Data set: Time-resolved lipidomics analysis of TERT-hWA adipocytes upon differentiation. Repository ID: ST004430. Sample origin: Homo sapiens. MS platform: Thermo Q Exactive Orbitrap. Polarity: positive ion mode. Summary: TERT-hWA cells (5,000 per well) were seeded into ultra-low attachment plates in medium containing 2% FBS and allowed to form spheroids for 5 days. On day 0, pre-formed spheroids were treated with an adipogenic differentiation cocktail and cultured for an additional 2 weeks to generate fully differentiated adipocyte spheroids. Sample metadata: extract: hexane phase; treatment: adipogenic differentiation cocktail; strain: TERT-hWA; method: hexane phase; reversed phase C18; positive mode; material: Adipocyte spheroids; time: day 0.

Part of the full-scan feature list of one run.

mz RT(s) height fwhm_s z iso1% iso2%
414.313 630 4.1e4 59 - - -
276.217 630 3.9e4 270 - - -
327.178 630 3.8e4 134 - - -
452.337 630 3.8e4 64 - - -
257.137 630 3.6e4 145 - - -
326.269 630 3.6e4 64 - - -
312.230 630 3.5e4 21 - - -
480.354 630 3.5e4 56 - - -
317.136 630 3.2e4 43 - - -
834.221 633 1.9e5 13 1 79 60
490.427 633 1.8e5 16 1 42 -
520.473 633 1.6e5 13 - - -
518.458 633 9.8e4 16 - - -
311.147 633 6.7e4 300 - - -
293.173 633 6.1e4 302 - - -
348.990 633 5.9e4 198 - - -
964.786 633 5.3e4 188 - - -
562.541 633 5.0e4 13 - - -
376.233 633 4.7e4 281 - - -
312.253 633 4.7e4 292 - - -
268.176 633 4.4e4 203 - - -
476.906 633 4.1e4 145 - - -
300.181 633 4.1e4 169 - - -
352.248 633 3.9e4 193 - - -
631.809 633 3.7e4 64 - - -
516.427 633 3.6e4 35 - - -
348.238 633 3.5e4 16 - - -
336.238 633 3.4e4 177 - - -
404.265 633 3.3e4 48 - - -
871.390 636 1.1e5 11 - - -
813.507 636 8.5e4 27 1 62 -
773.514 636 7.3e4 11 - - -
329.158 636 6.3e4 195 - - -
428.199 636 5.7e4 464 - - -
285.131 636 5.4e4 286 - - -
364.234 636 4.7e4 402 - - -
251.127 636 4.0e4 185 - - -
560.423 636 3.4e4 43 - - -
420.260 636 3.1e4 19 - - -
562.484 638 1.5e5 13 - - -
590.515 638 1.0e5 11 - - -
567.440 638 8.9e4 11 - - -
313.162 638 7.2e4 185 - - -
327.142 638 6.1e4 270 - - -
297.131 638 4.1e4 29 - - -
787.842 638 3.6e4 64 - - -
255.121 638 3.1e4 19 - - -
775.253 641 1.8e5 11 - - -
774.252 641 1.8e5 13 - - -
320.207 641 5.3e4 359 - - -
545.458 641 5.2e4 16 - - -
300.254 641 4.5e4 198 - - -
748.456 644 1.3e5 21 - - -
762.821 644 6.5e4 233 - - -
709.826 644 5.5e4 316 - - -
704.413 646 2.0e5 22 - - -
1077.720 646 9.7e4 22 - - -
316.212 646 5.1e4 536 - - -
326.254 646 4.9e4 16 - - -
740.766 646 4.8e4 239 - - -
796.526 649 2.0e5 16 1 56 -
889.396 649 1.9e5 11 - - -
824.522 649 1.8e5 16 1 57 -
777.569 649 1.5e5 19 - - -
707.492 649 1.5e5 16 - - -
957.384 649 1.3e5 11 - - -
835.523 649 9.0e4 19 - - -
964.589 649 8.8e4 19 - - -
377.327 649 5.0e4 246 - - -
685.374 652 1.6e5 16 - - -
709.566 652 1.3e5 19 - - -
819.530 652 9.7e4 16 - - -
997.571 652 8.9e4 22 - - -
670.409 652 7.7e4 16 - - -
749.538 652 7.2e4 14 - - -
427.847 652 5.7e4 416 - - -
489.877 652 4.0e4 97 - - -
271.190 652 3.6e4 16 - - -
810.567 655 1.2e5 19 - - -
1070.755 655 9.8e4 16 - - -
579.381 655 9.2e4 22 - - -
578.374 655 8.5e4 24 - - -
672.778 655 7.1e4 123 - - -
316.175 655 3.4e4 16 - - -
963.587 657 7.8e4 24 - - -
462.147 657 5.3e4 62 - - -
557.446 657 4.8e4 94 - - -
849.602 660 1.6e5 14 - - -
586.454 660 4.5e4 38 - - -
566.479 663 9.2e4 19 - - -
668.620 663 6.0e4 32 - - -
776.807 663 4.7e4 99 - - -
278.269 663 4.1e4 126 - - -
322.295 663 3.9e4 32 - - -
309.284 663 3.7e4 43 - - -
808.551 666 1.2e5 11 - - -
571.435 666 5.7e4 19 - - -
332.840 666 3.1e4 19 - - -
276.119 668 4.4e4 48 - - -
421.889 668 4.2e4 62 - - -
276.181 668 3.8e4 48 - - -
1072.309 671 1.7e5 11 1 106 110
303.290 671 3.8e4 48 - - -
280.838 671 3.7e4 27 - - -
283.190 671 3.3e4 11 - - -
550.218 674 2.0e5 14 1 51 -
518.515 674 7.7e4 19 - - -
269.075 674 4.9e4 115 - - -
328.321 674 4.4e4 112 - - -
310.201 674 3.1e4 35 - - -
583.578 676 1.5e5 11 1 40 -
553.370 676 1.2e5 16 - - -
515.413 676 7.1e4 11 - - -
576.557 676 5.7e4 14 - - -
702.537 676 4.0e4 40 - - -
279.180 676 3.1e4 19 - - -
562.484 679 9.5e4 11 - - -
590.516 679 5.7e4 11 - - -
257.100 679 3.8e4 46 - - -
302.233 679 3.4e4 30 - - -
252.181 679 3.3e4 35 - - -
286.275 679 3.1e4 16 - - -
567.439 682 1.0e5 16 - - -
438.349 682 8.5e4 344 - - -
505.364 682 5.8e4 118 - - -
563.822 682 3.6e4 51 - - -
265.180 682 3.6e4 24 - - -
283.116 682 3.4e4 43 - - -
336.238 682 3.1e4 27 - - -
297.131 682 2.9e4 29 - - -
320.244 682 2.8e4 29 - - -
900.578 684 9.4e4 11 - - -
334.223 684 6.0e4 126 - - -
427.246 684 4.1e4 35 - - -
317.136 687 4.1e4 35 - - -
258.207 687 3.9e4 70 - - -
281.136 687 3.8e4 51 - - -
375.067 687 3.4e4 30 - - -
727.470 690 1.6e5 13 1 55 -
743.444 690 5.6e4 11 - - -
444.287 690 3.8e4 54 - - -
360.238 690 3.0e4 27 - - -
330.170 690 3.0e4 11 - - -
358.251 692 2.0e5 426 - - -
722.514 692 1.7e5 11 - - -
513.372 692 5.6e4 104 - - -
312.230 692 3.7e4 56 - - -
404.265 692 3.5e4 19 - - -
404.301 692 3.2e4 21 - - -
541.403 695 1.7e5 11 - - -
548.505 695 1.5e5 16 1 45 -
615.488 695 4.5e4 54 - - -
277.142 695 3.1e4 21 - - -
738.625 698 9.3e4 19 1 50 -
643.492 698 6.5e4 13 - - -
406.330 698 4.2e4 24 - - -
399.250 698 3.7e4 51 - - -
352.248 698 3.4e4 27 - - -
569.455 700 8.0e4 13 - - -
529.462 700 5.6e4 40 - - -
276.217 700 4.3e4 104 - - -
342.301 700 3.1e4 19 - - -
908.239 703 1.3e5 11 1 85 80
294.264 703 3.1e4 43 - - -
760.531 706 1.8e5 13 1 57 -
639.497 706 1.5e5 13 - - -
662.573 706 1.1e5 13 - - -
737.455 706 1.1e5 11 - - -
753.429 706 6.1e4 11 - - -
567.419 706 4.0e4 19 - - -
740.766 706 3.4e4 21 - - -
794.573 708 1.5e5 11 1 48 -
822.604 708 1.0e5 11 - - -
625.850 708 3.9e4 13 - - -
799.528 711 1.9e5 11 1 62 -
546.489 711 6.8e4 43 - - -
414.313 711 4.3e4 54 - - -
787.842 711 4.0e4 51 - - -
271.190 711 3.4e4 21 - - -
557.865 711 3.2e4 32 - - -
409.234 711 3.2e4 19 - - -
568.579 714 1.5e5 16 1 42 -
610.625 714 1.5e5 16 1 44 -
1096.047 714 1.1e5 11 - - -
299.147 714 6.6e4 115 - - -
525.301 714 6.3e4 11 - - -
671.487 714 6.0e4 11 - - -
489.877 714 4.4e4 27 - - -
582.863 714 3.9e4 69 - - -
703.473 716 9.8e4 11 - - -
596.610 716 8.5e4 13 - - -
949.795 716 5.9e4 13 - - -
378.358 716 5.6e4 258 - - -
635.880 716 4.2e4 16 - - -
309.131 716 3.7e4 56 - - -
325.200 716 3.7e4 56 - - -
322.295 716 3.7e4 32 - - -
532.531 719 8.1e4 19 - - -
283.152 719 6.3e4 115 - - -
675.519 719 5.1e4 11 - - -
